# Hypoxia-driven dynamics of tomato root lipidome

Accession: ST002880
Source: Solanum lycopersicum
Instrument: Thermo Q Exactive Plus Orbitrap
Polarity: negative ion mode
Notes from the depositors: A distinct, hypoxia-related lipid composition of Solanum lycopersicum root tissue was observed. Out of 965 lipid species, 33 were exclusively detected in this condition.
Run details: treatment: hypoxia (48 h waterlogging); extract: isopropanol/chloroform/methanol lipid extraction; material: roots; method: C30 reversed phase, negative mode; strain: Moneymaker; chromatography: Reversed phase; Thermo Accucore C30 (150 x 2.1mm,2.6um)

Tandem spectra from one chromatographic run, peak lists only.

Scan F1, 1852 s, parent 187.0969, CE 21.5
59.0122  0.029
99.9243  0.031
112.9842  0.017
115.9193  0.019
116.9269  0.027
125.0958  0.500
126.0992  0.034
142.8971  0.083
143.8978  0.088
158.8919  0.103
159.8928  0.141
187.0968  1.000

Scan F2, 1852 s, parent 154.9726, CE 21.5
58.9900  0.115
60.9856  0.266
68.9942  0.160
111.0800  0.040
112.9842  1.000

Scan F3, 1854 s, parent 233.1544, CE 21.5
83.0488  0.016
112.9843  0.097
138.9987  0.349
144.9510  0.013
157.8836  0.017
158.8937  0.019
159.0652  0.027
159.8930  0.028
176.9417  0.012
188.9424  0.069
200.8659  0.036
200.9394  0.104
201.8634  0.015
201.9403  0.108
215.1558  0.012
233.1551  1.000

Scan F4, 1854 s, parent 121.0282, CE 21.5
70.1622  0.047
70.1663  0.132
94.0284  0.060
97.2661  0.023
99.3624  0.018
121.0282  1.000

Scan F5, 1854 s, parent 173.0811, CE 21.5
55.0429  0.018
59.0123  0.053
76.9576  0.022
78.9530  0.060
111.0802  0.582
112.9841  0.096
127.1116  0.048
129.0551  0.039
129.0909  0.064
129.8783  0.050
156.8939  0.043
165.9801  0.019
173.0810  1.000

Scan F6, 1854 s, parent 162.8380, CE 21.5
56.9445  0.018
68.9555  0.021
70.8839  0.115
72.9952  0.019
118.9914  0.087
119.0489  0.087
162.8382  1.000

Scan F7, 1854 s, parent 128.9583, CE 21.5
85.0280  1.000
101.0229  0.240

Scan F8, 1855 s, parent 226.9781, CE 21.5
68.9942  0.076
112.9842  1.000

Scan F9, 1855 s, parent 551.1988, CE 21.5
68.9942  0.100
112.9842  1.000

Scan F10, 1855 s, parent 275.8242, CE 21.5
112.9841  0.121
181.8366  1.000
275.8242  0.968

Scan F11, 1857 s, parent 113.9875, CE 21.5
57.0331  0.037
59.0487  0.043
68.9942  1.000
69.9976  0.829
113.9876  0.200

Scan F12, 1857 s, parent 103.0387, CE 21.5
57.0331  1.000
59.0485  0.177
103.0386  0.239

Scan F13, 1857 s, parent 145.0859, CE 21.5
70.9914  0.150
83.0487  0.303
99.0800  0.176
99.9243  0.058
100.9322  0.419
101.0593  0.269
101.9323  0.033
115.9193  1.000
116.9194  0.108
116.9266  0.036
145.0858  0.264

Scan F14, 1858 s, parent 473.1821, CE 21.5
68.9943  0.098
80.0784  0.040
88.9951  0.038
101.8486  0.044
104.9228  0.038
112.9843  1.000
122.1094  0.041
255.2266  0.041
296.7473  0.058
458.0387  0.048

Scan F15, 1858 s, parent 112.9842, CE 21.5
68.9942  1.000
112.9842  0.093

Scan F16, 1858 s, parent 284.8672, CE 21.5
112.9840  0.085
158.8899  0.127
252.8770  1.000
284.8665  0.040

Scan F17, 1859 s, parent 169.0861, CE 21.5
71.0485  0.088
97.0644  0.083
125.0595  0.127
125.0958  1.000
134.8934  0.033
169.0861  0.404

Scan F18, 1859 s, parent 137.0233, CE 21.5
93.0331  1.000
108.0203  0.101
137.0232  0.969

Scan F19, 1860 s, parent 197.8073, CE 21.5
61.9869  0.012
101.9795  0.010
103.9750  0.046
112.9842  0.032
160.8410  0.092
162.8381  0.258
197.8073  1.000

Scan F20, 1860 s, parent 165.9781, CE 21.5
57.9743  0.008
122.0228  0.006
122.0314  0.008
134.0057  0.007
165.9781  1.000

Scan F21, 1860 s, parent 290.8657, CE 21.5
164.8884  0.106
258.8758  1.000
290.8654  0.032

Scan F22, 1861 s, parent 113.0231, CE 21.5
68.9942  1.000

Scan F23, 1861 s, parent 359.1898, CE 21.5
112.9843  0.477
129.9183  0.225
169.0813  0.255
233.1656  1.000
288.6913  0.227
295.1825  0.499

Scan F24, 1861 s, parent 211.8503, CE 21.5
179.8584  1.000
180.8584  0.431
211.8486  0.138

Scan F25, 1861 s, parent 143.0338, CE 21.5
67.8820  1.000
99.0442  0.926
113.9248  0.846

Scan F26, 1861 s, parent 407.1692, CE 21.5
68.9942  0.063
71.1843  0.058
71.1896  0.066
71.1928  0.053
112.9842  1.000

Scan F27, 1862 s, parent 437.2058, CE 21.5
68.9942  0.100
112.9842  1.000

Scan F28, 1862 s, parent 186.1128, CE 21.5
70.9224  0.081
70.9260  0.030
125.0958  0.614
142.8972  0.081
158.8919  0.123
186.1126  1.000

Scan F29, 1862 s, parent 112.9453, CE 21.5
68.9942  1.000

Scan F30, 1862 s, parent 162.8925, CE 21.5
69.9213  0.031
69.9254  0.130
73.8811  0.015
118.9914  0.061
119.0493  0.054
135.9036  0.016
162.8926  1.000
